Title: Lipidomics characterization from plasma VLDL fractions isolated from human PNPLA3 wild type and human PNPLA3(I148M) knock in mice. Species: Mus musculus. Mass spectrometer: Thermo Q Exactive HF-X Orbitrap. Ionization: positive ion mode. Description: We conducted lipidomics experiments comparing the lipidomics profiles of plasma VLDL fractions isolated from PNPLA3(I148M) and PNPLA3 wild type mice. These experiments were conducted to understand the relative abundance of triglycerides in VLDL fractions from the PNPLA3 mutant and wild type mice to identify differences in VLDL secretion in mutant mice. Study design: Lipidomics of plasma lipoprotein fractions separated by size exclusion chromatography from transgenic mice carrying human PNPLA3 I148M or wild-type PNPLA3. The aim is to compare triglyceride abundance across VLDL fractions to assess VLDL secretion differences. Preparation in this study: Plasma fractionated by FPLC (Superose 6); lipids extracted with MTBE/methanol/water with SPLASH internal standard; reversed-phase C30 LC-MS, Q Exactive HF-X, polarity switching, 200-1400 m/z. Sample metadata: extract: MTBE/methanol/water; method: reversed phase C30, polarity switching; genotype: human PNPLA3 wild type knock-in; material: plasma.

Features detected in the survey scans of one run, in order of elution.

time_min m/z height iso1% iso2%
17.71 919.8818 1.9e5 - -
17.74 425.2874 2.1e5 - -
17.75 204.0980 5.8e5 - -
17.77 294.9390 1.9e5 - -
17.78 965.8655 1.7e5 - -
17.80 987.8472 2.1e5 58 -
17.81 676.6032 3.7e5 52 -
17.81 833.7114 1.7e5 - -
17.84 823.6678 4.0e5 - -
17.86 810.6384 5.2e5 51 -
17.87 563.5338 3.4e5 - -
17.89 828.6845 2.0e5 75 -
17.89 824.6697 2.0e5 - -
17.89 214.1802 1.7e5 - -
17.93 830.7083 1.8e5 - -
17.93 546.2858 1.7e5 - -
17.95 798.6830 5.8e5 68 -
17.96 1052.9469 1.7e5 - -
17.98 947.9125 9.4e5 79 26
17.98 1055.9449 4.6e5 78 30
17.98 878.6999 2.7e5 53 -
17.98 744.5933 2.1e5 - -
17.98 1026.9344 1.7e5 - -
17.98 313.1984 1.7e5 - -
18.02 670.6107 1.0e6 47 -
18.02 630.6190 7.6e5 42 -
18.02 836.6522 2.0e5 - -
18.06 210.1796 2.0e5 - -
18.09 288.9220 1.8e5 - -
18.11 760.6225 7.6e5 44 -
18.11 453.3255 1.7e5 - -
18.12 802.6726 4.7e5 67 -
18.12 776.6535 2.1e5 - -
18.12 665.5998 1.7e5 - -
18.14 533.5411 4.3e5 - -
18.18 719.6465 4.6e5 - -
18.18 714.6896 2.8e5 - -
18.18 356.2854 1.9e5 - -
18.18 654.6404 1.9e5 - -
18.20 644.5959 7.8e5 41 -
18.20 853.6884 1.8e5 - -
18.21 604.6033 5.5e5 - -
18.21 605.6032 3.5e5 34 -
18.21 854.6984 1.8e5 - -
18.24 852.6850 3.7e5 - -
18.26 810.6383 3.8e5 53 -
18.26 381.3405 1.7e5 - -
18.30 323.1827 1.8e5 - -
18.30 378.3212 1.7e5 - -
18.36 837.6829 8.0e5 55 -
18.36 283.1875 1.8e5 - -
18.36 534.5445 1.7e5 - -
18.36 258.1562 1.7e5 - -
18.36 744.6745 1.7e5 - -
18.38 203.9206 2.0e5 - -
18.38 751.6332 2.0e5 - -
18.38 725.6887 1.8e5 - -
18.39 828.6849 2.8e5 57 -
18.39 770.6903 2.2e5 - -
18.39 786.6388 1.9e5 - -
18.39 746.6614 1.8e5 - -
18.41 834.6804 2.8e5 54 -
18.42 648.6299 2.0e5 - -
18.42 740.5785 1.9e5 - -
18.49 1026.9326 3.7e5 59 -
18.49 1011.9185 2.7e5 - -
18.51 984.9066 9.3e5 88 24
18.51 1055.9451 6.6e5 67 31
18.51 1052.9471 2.7e5 53 -
18.51 1051.9511 1.8e5 - -
18.52 894.6950 2.4e5 59 -
18.54 1012.9225 2.0e5 - -
18.58 1129.3182 1.1e6 89 65
18.58 1128.3177 9.3e5 - -
18.64 385.2926 2.2e5 - -
18.65 341.2662 3.9e5 - -
18.65 388.2543 2.3e5 - -
18.65 668.6564 2.1e5 - -
18.67 870.6958 2.9e5 63 -
18.67 408.3324 1.7e5 - -
18.68 758.5701 8.2e5 43 -
18.68 786.6016 8.1e5 - -
18.68 760.5846 8.0e5 - -
18.68 810.6011 4.6e5 - -
18.68 788.6151 4.0e5 - -
18.68 618.6181 2.8e5 - -
18.68 452.3583 1.7e5 - -
18.70 636.6297 7.3e5 57 -
18.70 995.9118 2.0e5 - -
18.70 213.1711 1.7e5 - -
18.71 1017.8946 1.8e5 - -
18.73 252.1812 1.7e5 - -
18.87 829.7176 4.1e5 54 -
18.90 299.1098 4.7e5 - -
18.95 1014.7566 1.8e5 - -
18.99 372.2803 1.7e5 - -
19.02 830.7046 1.8e5 - -
19.07 746.6089 2.6e5 59 -
19.13 672.6271 8.3e5 44 -
19.13 632.6347 6.3e5 57 -
19.13 231.1351 1.8e5 - -
19.14 945.6956 3.8e5 79 -
19.14 864.7085 1.9e5 - -
19.14 309.2035 1.9e5 - -
19.14 914.7249 1.8e5 - -
19.17 990.7550 5.7e5 64 31
19.20 1040.7710 2.1e5 - -
19.22 370.3550 3.9e5 - -
19.22 1017.8938 2.8e5 80 -
19.22 995.9118 2.7e5 75 -
19.23 722.6122 8.8e5 - -
19.23 727.5640 4.2e5 53 -
19.26 735.5692 1.7e5 - -
19.27 311.2557 1.9e5 - -
19.29 591.5652 2.9e5 - -
19.30 883.6928 3.1e5 57 -
19.32 795.6292 3.2e5 79 -
19.33 255.0854 2.8e5 - -
19.38 971.7111 1.0e6 68 24
19.38 916.7402 8.6e5 73 22
19.38 413.2663 5.2e5 - -
19.38 230.1239 3.8e5 - -
19.38 1037.7933 3.7e5 76 -
19.38 921.6947 2.9e5 62 -
19.38 267.1569 1.8e5 - -
19.38 215.1756 1.7e5 - -
19.38 323.1827 1.7e5 - -
19.38 243.1816 1.7e5 - -
19.41 1016.7712 6.9e5 94 -
19.41 890.7241 3.8e5 55 -
19.41 1021.7264 1.8e5 - -
19.45 711.5695 5.2e5 50 -
19.45 671.5769 3.2e5 56 -
19.49 327.1778 1.8e5 - -
19.49 735.6382 1.7e5 - -
19.51 234.0973 7.4e5 - -
19.51 698.6094 2.2e5 - -
19.57 226.9515 3.2e5 - -
19.60 1013.7928 7.2e5 79 -
19.60 963.6851 2.2e5 - -
19.61 1063.8099 4.5e5 73 -
19.61 283.2244 2.6e5 - -
19.61 637.6248 2.1e5 - -
19.61 248.1869 2.0e5 - -
19.61 1013.6997 1.7e5 - -
19.63 866.7242 5.1e5 57 -
19.64 269.1972 2.4e5 - -
19.64 372.2803 1.8e5 - -
19.64 871.6800 1.8e5 - -
19.64 254.1610 1.7e5 - -
19.64 785.6887 1.7e5 - -
19.65 308.2433 2.1e5 - -
19.65 615.4882 1.7e5 - -
19.65 761.6721 1.7e5 - -
19.67 453.3253 1.7e5 - -
19.68 709.5543 1.9e5 - -
19.71 892.7399 9.1e5 - -
19.71 897.6953 2.8e5 69 -
19.76 369.2978 2.5e5 - -
19.76 457.2774 2.1e5 - -
19.76 246.1204 1.7e5 - -
19.77 355.2817 8.4e5 - -
19.77 816.7094 2.1e5 - -
19.77 791.6907 1.8e5 - -
19.80 561.5724 3.5e5 - -
19.80 219.0860 1.8e5 - -
19.80 224.7870 1.7e5 - -
19.82 924.7144 7.1e5 38 -
19.82 989.7965 3.7e5 63 -
19.82 313.1168 2.1e5 - -
19.82 241.0697 1.8e5 - -
19.83 989.7010 4.5e5 57 -
19.83 415.3033 2.9e5 - -
19.83 659.6053 2.2e5 - -
19.84 995.7882 5.4e5 36 -
19.84 986.8902 3.0e5 - -
19.84 647.6276 1.8e5 - -
19.84 291.2539 1.7e5 - -
19.86 452.3583 1.8e5 - -
19.86 313.1984 1.7e5 - -
19.87 266.1967 2.1e5 - -
19.87 679.6354 1.8e5 - -
19.89 371.2769 8.4e5 - -
19.89 921.7650 2.8e5 - -
19.89 237.1335 2.7e5 - -
19.89 686.4398 2.4e5 - -
19.89 205.0749 2.2e5 - -
19.89 874.6983 2.1e5 - -
19.89 215.1755 1.7e5 - -
19.90 843.7275 1.7e5 - -
19.92 893.7435 5.4e5 - -
19.93 923.7110 9.9e5 - -
19.93 870.7473 1.9e5 - -
19.95 269.1606 2.1e5 - -
19.96 942.7559 5.9e5 - -
19.96 432.2807 1.9e5 - -
19.98 685.5547 2.7e5 - -
19.99 665.6000 2.1e5 - -
19.99 249.1708 2.0e5 - -
19.99 751.6335 1.9e5 - -
19.99 760.5832 1.8e5 - -
20.01 213.0869 2.2e5 - -
20.01 282.1176 2.1e5 - -
20.01 725.6881 1.8e5 - -
20.01 668.6175 1.7e5 - -
20.01 244.1405 1.7e5 - -
20.02 965.7007 5.0e5 53 -
20.02 1020.8010 2.7e5 - -
20.02 323.1453 2.3e5 - -
20.02 311.1447 1.8e5 - -
20.03 311.1827 2.0e5 - -
20.03 740.5785 1.9e5 - -
20.03 297.1671 1.8e5 - -
20.03 496.3851 1.7e5 - -
20.05 241.0958 2.5e5 - -
20.05 329.1935 2.3e5 - -
20.06 328.2541 4.6e5 - -
20.11 899.7108 7.4e5 - -
20.11 270.1425 2.1e5 - -
20.11 897.7656 1.7e5 - -
20.12 999.7421 6.8e5 81 37
20.12 965.7932 2.9e5 68 -
20.14 873.6947 3.8e5 56 -
20.14 1065.8257 3.2e5 89 -
20.14 437.1936 2.0e5 - -
20.14 291.2538 1.9e5 - -
20.14 231.1201 1.7e5 - -
20.15 842.7240 4.0e5 57 -
20.15 240.1454 2.2e5 - -
20.15 372.2803 1.7e5 - -
20.17 973.7267 3.2e5 90 -
20.17 923.7113 2.8e5 73 -
20.18 275.1237 4.6e5 - -
20.18 210.1602 2.2e5 - -
20.18 255.1450 1.9e5 - -
20.18 320.2558 1.7e5 - -
20.18 283.1874 1.7e5 - -
20.20 941.7011 2.7e5 - -
20.20 719.6503 2.0e5 - -
20.20 340.3324 1.8e5 - -
20.21 932.7709 4.0e5 53 -
20.21 344.1762 3.3e5 - -
20.21 294.1551 2.1e5 - -
20.21 240.1706 1.9e5 - -
20.21 823.6798 1.8e5 - -
20.21 204.1240 1.7e5 - -
20.22 818.7239 6.6e5 66 -
20.22 906.7556 3.0e5 - -
20.25 792.7084 4.0e5 62 -
20.25 452.3581 1.7e5 - -
20.27 338.2175 1.8e5 - -
20.28 717.6142 2.4e5 - -
20.30 849.6950 4.9e5 - -
20.30 443.1831 3.6e5 - -
20.30 313.1620 2.0e5 - -
20.31 991.8094 8.3e5 64 28
20.31 941.7920 6.9e5 63 -
20.31 880.7181 5.8e5 47 -
20.31 885.6735 2.3e5 - -
20.31 915.7772 2.0e5 59 -
20.31 244.1404 1.9e5 - -
20.33 1041.8244 1.2e6 63 27
20.33 965.7927 6.7e5 69 -
20.33 997.8029 5.7e5 48 -
20.33 991.7158 2.6e5 79 -
20.33 542.4269 1.9e5 - -
20.33 248.1868 1.9e5 - -
20.33 496.3847 1.7e5 - -
20.33 341.1570 1.7e5 - -
20.33 254.1609 1.7e5 - -
20.33 224.7853 1.7e5 - -
20.36 949.7264 4.6e5 75 -
20.36 202.1437 1.7e5 - -
20.37 1015.8100 1.8e5 91 -
20.37 766.7179 1.7e5 - -
20.39 967.8077 8.6e5 64 -
20.39 917.6994 2.3e5 - -
20.39 758.5695 1.7e5 - -
20.39 408.3322 1.7e5 - -
20.41 850.6985 3.0e5 - -
20.41 661.6614 1.7e5 - -
20.43 882.7558 2.3e5 - -
20.44 293.1722 1.7e5 - -
20.47 868.7397 4.6e5 51 -
20.47 283.2129 2.1e5 - -
20.47 307.2491 2.0e5 - -
20.49 967.7164 5.5e5 55 -
20.49 1022.8175 3.1e5 94 -
20.49 1013.8288 2.4e5 - -
20.49 246.1204 1.8e5 - -
20.49 236.9494 1.8e5 - -
20.49 384.3474 1.8e5 - -
20.49 284.2948 1.7e5 - -
20.49 320.2559 1.6e5 - -
20.49 229.1913 1.6e5 - -
20.50 996.8015 8.9e5 77 -
20.50 908.7713 5.8e5 42 -
20.50 240.1148 4.9e5 - -
20.50 832.7394 4.0e5 - -
20.50 619.5963 3.2e5 - -
20.50 236.6913 3.2e5 - -
20.50 931.9180 3.0e5 - -
20.50 279.1815 2.8e5 - -
20.50 469.3934 2.6e5 - -
20.50 236.9422 2.3e5 - -
20.50 236.6987 2.3e5 - -
20.50 226.0992 2.3e5 - -
20.50 969.8153 2.1e5 - -
20.50 762.6038 2.1e5 - -
20.50 239.0802 2.0e5 - -
20.50 373.1833 2.0e5 - -
20.50 321.2642 2.0e5 - -
20.50 746.5633 1.9e5 - -
20.52 941.7921 9.1e5 54 -
20.52 968.9168 7.6e5 57 -
20.52 963.8143 3.8e5 61 -
20.52 230.1874 3.3e5 - -
20.52 987.8142 3.2e5 91 67
20.52 230.4385 2.5e5 - -
20.52 272.9697 2.2e5 - -
20.52 875.7566 2.0e5 78 -
20.52 222.1348 2.0e5 - -
20.52 323.1826 1.7e5 - -
20.52 432.2381 1.7e5 - -
20.53 941.7027 6.8e5 54 -
20.53 951.8852 3.1e5 - -
20.53 230.1947 2.3e5 - -
20.53 891.6854 2.3e5 - -
20.53 265.2023 2.2e5 - -
20.53 281.1597 1.8e5 - -
20.53 791.6901 1.8e5 - -
20.53 1039.9494 1.8e5 - -
20.53 637.6247 1.7e5 - -
20.53 806.7235 1.7e5 - -
20.55 973.8673 3.3e5 81 -
20.56 438.2278 2.0e5 - -
20.56 226.1299 1.9e5 - -
20.56 213.1710 1.8e5 - -
20.57 219.1450 2.6e5 - -
20.57 243.1564 2.3e5 - -
20.57 294.9389 2.1e5 - -
20.57 270.1424 1.9e5 - -
20.57 356.2853 1.7e5 - -
20.57 240.1531 1.7e5 - -
20.59 858.7557 8.4e5 82 30
20.59 285.1308 7.8e5 - -
20.59 884.7710 6.5e5 56 -
20.59 406.3292 4.0e5 - -
20.59 331.1125 3.1e5 - -
20.59 770.6907 2.7e5 - -
20.59 221.1012 2.0e5 - -
20.59 990.8674 2.0e5 - -
20.59 221.1760 1.9e5 - -
20.60 223.1172 3.5e5 - -
20.60 863.7106 1.9e5 - -
20.60 212.1758 1.7e5 - -
20.60 563.5339 1.7e5 - -
20.62 589.6036 3.4e5 - -
20.62 295.2129 1.8e5 - -
20.63 844.7392 5.1e5 57 -
20.65 339.1391 3.1e5 - -
20.65 265.1658 2.5e5 - -
20.65 337.2345 1.9e5 - -
20.66 230.6914 2.4e5 - -
20.66 295.2492 2.2e5 - -
20.66 761.6706 2.1e5 - -
20.66 420.3320 1.9e5 - -
20.66 665.5983 1.9e5 - -
20.66 297.1670 1.9e5 - -
20.66 644.4951 1.6e5 - -
20.68 739.6076 5.5e5 - -
20.68 943.7163 4.0e5 55 -
20.68 977.7568 2.6e5 - -
20.68 743.5588 1.9e5 - -
20.68 341.1116 1.7e5 - -
20.68 230.6986 1.7e5 - -
20.69 998.8181 6.3e5 67 34
20.69 934.7870 4.1e5 71 -
20.69 917.7012 3.6e5 73 -
20.69 301.1621 2.1e5 - -
20.69 202.1437 2.0e5 - -
20.71 908.7708 5.4e5 69 -
20.71 705.5913 2.5e5 - -
20.71 224.1877 2.5e5 - -
20.71 372.2803 2.1e5 - -
20.71 409.1983 2.0e5 - -
20.71 224.1945 1.9e5 - -
20.71 248.1868 1.9e5 - -
20.71 1075.9147 1.7e5 - -
20.71 286.2377 1.6e5 - -
20.72 794.7227 4.1e5 - -
20.72 266.1475 2.1e5 - -
20.72 293.2087 1.9e5 - -
20.73 795.7268 3.4e5 - -
20.73 279.1064 2.8e5 - -
20.73 252.1812 1.7e5 - -
20.73 279.1575 1.6e5 - -
20.75 702.5373 3.0e5 - -
20.76 551.2409 2.4e5 - -
20.76 278.2689 1.7e5 - -
